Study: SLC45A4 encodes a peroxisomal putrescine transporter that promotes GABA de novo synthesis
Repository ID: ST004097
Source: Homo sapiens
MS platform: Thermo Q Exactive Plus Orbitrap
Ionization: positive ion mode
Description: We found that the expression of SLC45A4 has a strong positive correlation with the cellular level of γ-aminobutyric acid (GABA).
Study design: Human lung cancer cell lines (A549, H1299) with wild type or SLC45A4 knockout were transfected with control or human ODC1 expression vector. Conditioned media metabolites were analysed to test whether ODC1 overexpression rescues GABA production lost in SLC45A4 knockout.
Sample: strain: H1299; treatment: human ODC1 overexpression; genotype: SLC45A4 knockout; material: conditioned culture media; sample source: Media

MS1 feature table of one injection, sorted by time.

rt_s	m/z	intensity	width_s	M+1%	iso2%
271	267.172	5.8e4	37	-	-
271	146.081	5.6e4	48	-	-
271	207.124	5.3e4	69	-	-
271	178.108	4.5e4	29	-	-
271	247.154	4.5e4	26	-	-
272	543.901	2.4e5	2	-	-
272	538.898	1.9e5	2	-	-
272	388.342	1.4e5	12	-	-
272	134.118	1.1e5	9	-	-
272	135.003	1.1e5	7	-	-
272	244.998	1.0e5	6	-	-
272	512.859	9.3e4	2	-	-
272	118.066	8.3e4	35	-	-
272	185.081	7.1e4	14	-	-
272	152.071	6.6e4	39	-	-
272	169.977	6.5e4	3	-	-
272	266.175	5.4e4	41	-	-
272	256.155	5.3e4	39	-	-
272	183.102	5.3e4	193	-	-
272	219.175	5.1e4	15	-	-
272	139.087	4.9e4	42	-	-
272	304.285	4.9e4	49	-	-
272	296.171	4.8e4	7	-	-
272	158.118	9.8e4	16	-	-
272	179.118	6.2e4	45	-	-
272	126.067	5.7e4	50	-	-
272	186.113	5.5e4	38	-	-
272	168.138	5.5e4	62	-	-
272	120.056	5.0e4	149	-	-
272	488.395	5.0e4	8	-	-
272	117.066	5.0e4	48	-	-
272	123.117	4.4e4	13	-	-
272	115.076	6.0e4	61	-	-
272	86.061	5.9e4	154	-	-
272	680.480	5.2e4	8	-	-
272	97.065	4.9e4	6	-	-
273	226.180	1.8e5	36	-	-
273	223.049	5.5e4	8	-	-
273	105.034	1.1e5	26	-	-
273	164.079	7.9e4	31	-	-
273	179.128	4.8e4	50	-	-
273	167.107	4.6e4	21	-	-
274	148.097	1.5e5	34	-	-
274	259.154	1.6e5	15	-	-
274	257.080	1.1e5	50	-	-
274	195.149	5.9e4	64	-	-
274	160.097	5.6e4	18	-	-
274	184.133	5.6e4	54	-	-
274	278.212	5.1e4	37	-	-
274	129.019	5.1e4	11	-	-
274	295.159	5.1e4	14	-	-
274	159.113	4.6e4	6	-	-
274	371.316	1.5e5	16	27	-
274	344.158	1.3e5	25	-	-
274	297.218	1.3e5	23	-	-
274	379.070	8.1e4	9	-	-
274	209.129	6.1e4	37	-	-
274	363.228	6.0e4	16	-	-
274	153.077	4.9e4	30	-	-
274	243.064	4.9e4	26	-	-
274	393.265	4.7e4	22	-	-
274	172.097	4.5e4	57	-	-
274	175.097	4.2e4	35	-	-
275	243.083	4.8e4	48	-	-
275	188.128	6.0e4	39	-	-
275	95.025	4.3e4	44	-	-
275	88.040	5.9e4	40	-	-
275	175.108	5.1e4	31	-	-
275	225.196	4.9e4	7	-	-
275	244.227	4.4e4	3	-	-
276	338.106	1.1e5	12	-	-
276	562.895	6.8e4	4	-	-
276	358.091	5.7e4	7	-	-
276	267.180	4.7e4	15	-	-
276	253.191	4.5e4	35	-	-
276	430.266	4.5e4	9	-	-
276	606.871	4.5e4	9	-	-
276	197.129	4.3e4	28	-	-
276	482.406	4.2e4	10	-	-
276	600.923	2.2e5	5	-	-
276	523.863	2.1e5	3	-	-
276	581.919	9.9e4	3	-	-
276	605.867	6.5e4	4	-	-
276	254.124	5.4e4	193	-	-
276	74.061	4.3e4	39	-	-
276	237.144	9.9e4	37	-	-
276	289.101	8.2e4	7	-	-
276	323.197	4.8e4	21	-	-
276	388.212	4.5e4	9	-	-
276	240.131	4.4e4	21	-	-
277	284.186	8.3e4	43	-	-
277	301.213	6.7e4	42	-	-
277	400.254	4.8e4	107	-	-
277	222.113	4.3e4	14	-	-
277	322.213	5.0e4	79	-	-
278	218.139	5.0e4	10	-	-
278	138.066	4.8e4	199	-	-
281	583.896	2.5e5	2	-	-
281	588.959	2.0e5	2	-	-
281	574.912	1.9e5	3	34	-
281	550.914	1.5e5	3	-	-
281	541.892	1.4e5	2	-	-
281	581.919	1.1e5	2	-	-
281	567.941	1.1e5	3	-	-
281	610.932	1.1e5	2	-	-
281	533.885	9.2e4	2	-	-
281	612.941	8.7e4	4	-	-
281	611.945	7.1e4	3	-	-
281	478.860	5.9e4	10	-	-
281	619.882	5.5e4	2	-	-
282	152.054	1.4e5	17	-	-
282	335.182	8.6e4	66	-	-
282	113.035	4.8e4	26	-	-
283	401.207	1.5e5	67	-	-
283	104.053	1.2e5	16	-	-
283	242.100	1.1e5	11	-	-
283	148.043	5.7e4	19	-	-
284	226.129	1.9e5	12	-	-
284	220.118	1.8e5	10	-	-
285	610.932	7.6e4	1	-	-
285	355.113	1.0e5	9	-	-
286	397.081	6.3e4	9	-	-
286	151.062	1.6e5	17	-	-
286	187.058	8.6e4	42	-	-
287	309.127	5.8e4	16	-	-
287	102.038	8.7e4	17	-	-
288	144.102	2.0e5	13	-	-
288	307.111	9.2e4	10	-	-
288	376.102	6.4e4	10	-	-
288	133.983	1.8e5	24	-	-
288	145.134	4.7e4	15	-	-
289	227.992	1.3e5	19	-	-
289	229.987	5.0e4	21	-	-
289	402.117	6.7e4	45	-	-
291	402.212	4.5e4	36	-	-
294	140.068	6.5e4	11	-	-
294	250.058	4.3e4	23	-	-
295	279.074	4.9e4	36	-	-
295	230.989	1.0e5	120	-	-
296	598.914	7.0e4	12	-	-
297	342.239	5.0e4	85	-	-
297	195.186	4.5e4	44	-	-
299	276.003	5.3e4	47	-	-
301	267.065	4.6e4	6	-	-
302	265.177	1.3e5	13	-	-
303	201.976	6.3e4	58	-	-
303	229.049	5.4e4	34	-	-
304	254.005	1.5e5	119	-	-
304	259.105	6.9e4	46	-	-
304	270.074	5.0e4	44	-	-
304	139.050	2.2e5	10	-	-
304	247.034	9.4e4	48	-	-
304	289.293	4.8e4	177	-	-
305	129.019	4.3e4	34	-	-
306	595.935	2.5e5	2	-	-
306	214.988	2.4e5	4	-	-
306	533.885	1.5e5	2	-	-
306	588.959	1.4e5	2	-	-
306	612.943	1.4e5	2	-	-
306	567.940	1.1e5	2	-	-
306	256.014	9.7e4	4	-	-
306	583.896	9.2e4	2	-	-
306	619.883	9.2e4	2	-	-
306	589.943	8.4e4	2	-	-
306	570.918	8.3e4	3	-	-
306	600.923	8.1e4	1	-	-
306	564.891	7.8e4	2	-	-
306	595.912	7.6e4	2	-	-
306	478.861	6.8e4	1	-	-
306	573.913	5.0e4	1	-	-
306	284.331	4.2e4	22	-	-
306	611.945	2.1e5	2	-	-
306	610.931	9.7e4	2	-	-
306	568.922	5.4e4	1	-	-
307	482.406	4.6e4	37	-	-
307	304.285	6.2e4	34	-	-
307	229.987	5.3e4	7	-	-
309	182.102	8.3e4	5	-	-
309	363.228	4.7e4	42	-	-
312	182.978	2.3e5	119	-	-
312	230.248	7.4e4	18	-	-
313	228.196	6.3e4	51	-	-
313	415.278	1.2e5	6	41	-
313	548.365	9.7e4	11	-	-
313	636.417	9.6e4	8	-	-
313	460.312	8.8e4	11	-	-
313	592.391	8.8e4	8	-	-
313	680.443	8.0e4	7	-	-
313	724.469	5.4e4	6	-	-
313	327.142	5.4e4	9	-	-
313	369.224	5.2e4	48	-	-
313	326.217	5.1e4	24	-	-
313	437.793	5.0e4	5	-	-
313	123.081	4.4e4	17	-	-
314	101.071	1.5e5	57	-	-
314	322.186	5.6e4	12	-	-
314	238.165	5.3e4	118	-	-
314	372.260	4.5e4	6	-	-
314	209.139	4.4e4	55	-	-
314	179.128	4.3e4	8	-	-
314	437.291	1.3e5	6	-	-
314	459.304	1.3e5	6	44	-
314	351.213	1.2e5	8	-	-
314	504.338	1.1e5	6	-	-
314	393.265	1.1e5	6	-	-
314	169.170	1.0e5	7	-	-
314	481.317	9.9e4	7	50	-
314	226.034	9.6e4	40	-	-
314	123.044	6.7e4	15	-	-
314	233.005	5.5e4	33	-	-
314	289.162	5.2e4	9	-	-
314	368.255	5.0e4	5	-	-
314	371.252	4.8e4	5	-	-
314	525.344	4.4e4	4	-	-
314	198.149	4.3e4	16	-	-
315	307.187	1.7e5	9	-	-
315	138.055	1.1e5	13	-	-
315	241.116	5.1e4	23	-	-
315	355.233	4.8e4	9	-	-
315	263.160	2.3e5	14	-	-
315	207.018	1.4e5	30	-	-
315	416.286	8.8e4	7	-	-
315	328.212	7.6e4	6	-	-
315	395.239	7.3e4	7	-	-
315	503.330	6.4e4	6	54	-
315	186.953	5.6e4	27	-	-
315	286.126	5.1e4	9	-	-
315	138.030	5.1e4	89	-	-
315	332.183	4.4e4	3	-	-
315	439.265	4.3e4	4	-	-
315	165.055	2.1e5	15	-	-
315	134.118	6.7e4	29	-	-
315	267.180	6.4e4	9	-	-
315	174.149	6.3e4	17	-	-
316	194.998	1.1e5	33	-	-
316	183.085	2.2e5	16	-	-
316	178.986	1.2e5	30	-	-
316	208.935	9.2e4	26	-	-
316	136.076	2.0e5	17	-	-
316	520.334	1.1e5	9	-	-
316	90.092	9.7e4	57	-	-
316	200.968	7.2e4	27	-	-
316	608.386	6.9e4	7	-	-
316	209.013	5.9e4	31	-	-
316	344.207	5.6e4	10	-	-
316	652.412	5.0e4	5	-	-
316	433.284	4.9e4	8	-	-
317	476.307	1.7e5	10	-	-
317	282.120	9.3e4	6	-	-
317	250.058	4.6e4	33	-	-
317	216.980	4.5e4	8	-	-
317	145.134	4.5e4	5	-	-
317	214.984	1.0e5	11	-	-
317	564.360	8.4e4	7	-	-
317	607.373	5.3e4	9	-	-
317	604.354	4.5e4	4	-	-
317	562.344	1.6e5	13	53	-
317	672.409	1.2e5	7	71	-
317	694.422	9.3e4	11	-	-
317	163.100	7.1e4	11	-	-
317	141.102	4.5e4	29	-	-
318	185.165	9.4e4	13	-	-
318	345.232	8.2e4	25	-	-
318	716.435	6.3e4	10	87	-
318	477.311	4.9e4	5	-	-
318	606.370	1.7e5	11	-	-
318	591.938	1.7e5	2	-	-
318	574.912	1.2e5	1	-	-
318	610.933	8.9e4	2	-	-
318	550.912	8.3e4	1	-	-
318	533.884	4.8e4	3	-	-
319	240.181	7.2e4	60	-	-
319	148.039	4.8e4	18	-	-
319	452.278	6.0e4	11	-	-
319	584.357	1.6e5	10	56	-
319	628.383	1.6e5	10	63	-
320	650.396	1.5e5	8	58	-
320	540.331	1.5e5	10	51	-
320	606.872	1.2e5	8	-	-
320	474.292	1.1e5	15	37	-
320	694.924	5.6e4	10	-	-
320	738.448	4.5e4	8	73	-
320	496.304	9.8e4	11	53	-
320	518.820	6.9e4	10	-	-
320	305.158	6.7e4	35	-	-
321	218.108	5.1e4	23	-	-
321	585.360	4.3e4	4	-	-
321	235.118	4.3e4	26	-	-
321	518.318	1.3e5	13	-	-
321	261.131	1.2e5	27	-	-
321	174.113	1.1e5	13	-	-
321	253.045	7.0e4	107	-	-
321	226.165	4.7e4	53	-	-
322	322.213	7.6e4	15	-	-
322	177.038	6.8e4	26	-	-
322	253.175	6.6e4	28	-	-
323	473.302	4.6e4	2	-	-
323	128.954	1.2e5	24	-	-
323	107.967	1.1e5	65	-	-
323	323.197	6.0e4	36	-	-
323	282.155	5.2e4	223	-	-
324	430.265	6.4e4	28	-	-
325	350.327	4.5e4	23	-	-
325	229.049	4.3e4	25	-	-
325	162.907	2.1e5	28	-	-
325	167.049	1.5e5	47	-	-
325	181.015	1.5e5	50	-	-
325	206.028	5.9e4	22	-	-
325	318.264	5.6e4	32	-	-
325	156.102	4.2e4	22	-	-
325	166.052	1.3e5	36	-	-
325	184.057	7.0e4	23	-	-
325	203.996	6.2e4	59	-	-
325	183.161	4.8e4	21	-	-
326	76.076	4.4e4	18	-	-
326	178.123	2.0e5	81	-	-
326	200.034	1.7e5	24	-	-
326	262.982	9.8e4	21	-	-
326	232.047	7.8e4	55	-	-
326	597.913	6.2e4	9	-	-
326	154.005	5.0e4	33	-	-
327	199.039	1.4e5	46	-	-
327	206.078	1.2e5	48	-	-
327	280.954	1.1e5	22	-	-
327	183.062	7.7e4	37	-	-
327	309.218	7.3e4	28	-	-
327	242.053	7.1e4	47	-	-
327	124.024	5.1e4	35	-	-
327	187.058	8.4e4	9	-	-
327	256.024	6.1e4	23	-	-
328	241.973	5.8e4	28	-	-
328	89.054	4.9e4	26	-	-
328	275.110	1.0e5	28	-	-
328	158.013	6.8e4	36	-	-
328	225.072	1.5e5	46	-	-
328	218.023	5.1e4	19	-	-
329	72.082	2.2e5	12	-	-
330	98.976	4.3e4	18	-	-
330	136.149	1.1e5	12	-	-
330	160.097	7.4e4	19	-	-
330	139.018	5.5e4	30	-	-
330	126.066	4.7e4	27	-	-
331	137.156	9.5e4	13	-	-
331	201.997	8.2e4	46	-	-
331	210.019	6.0e4	7	-	-
331	135.132	5.1e4	11	-	-
331	133.983	2.1e5	10	-	-
332	203.934	7.2e4	32	-	-
332	250.995	5.6e4	10	-	-
332	146.019	4.7e4	26	-	-
332	227.992	1.7e5	11	-	-
332	229.987	6.0e4	10	-	-
332	451.289	4.6e4	9	-	-
334	204.123	1.2e5	9	-	-
334	126.022	1.4e5	12	-	-
334	245.100	8.7e4	51	-	-
334	312.166	4.5e4	23	-	-
334	319.137	4.5e4	23	-	-
335	204.994	1.3e5	50	-	-
335	127.123	6.8e4	50	-	-
335	141.984	1.7e5	49	-	-
336	218.034	6.2e4	37	-	-
336	197.122	4.5e4	26	-	-
336	446.260	4.3e4	17	-	-
337	298.186	7.8e4	27	-	-
337	402.234	6.6e4	33	-	-
337	143.118	6.3e4	75	-	-
337	169.002	5.9e4	35	-	-
337	253.128	5.6e4	32	-	-
337	144.041	2.1e5	94	-	-
337	574.912	1.3e5	3	-	-
337	111.017	4.5e4	22	-	-
337	117.066	4.3e4	22	-	-
338	591.938	2.5e5	3	28	-
338	550.912	9.6e4	3	-	-
338	533.883	6.4e4	2	-	-
338	406.280	4.4e4	14	-	-
338	233.100	4.8e4	6	-	-
338	186.062	1.7e5	64	-	-
338	176.005	4.9e4	34	-	-
338	573.936	4.7e4	5	-	-
338	218.007	4.4e4	21	-	-
339	269.045	7.9e4	6	-	-
339	535.883	4.5e4	3	-	-
339	556.910	4.5e4	2	-	-
339	174.014	7.7e4	6	-	-
339	163.111	6.5e4	23	-	-
340	335.106	1.7e5	16	-	-
340	185.021	9.7e4	46	-	-
340	192.123	4.3e4	8	-	-
340	197.968	1.2e5	4	-	-
340	198.952	8.3e4	6	-	-
340	121.088	6.8e4	11	-	-
340	117.068	4.5e4	7	-	-
340	269.979	4.4e4	1	-	-
341	178.881	1.4e5	4	-	-
341	227.187	6.1e4	43	-	-
341	123.941	5.1e4	4	-	-
341	189.988	1.1e5	6	-	-
341	149.957	8.8e4	13	-	-
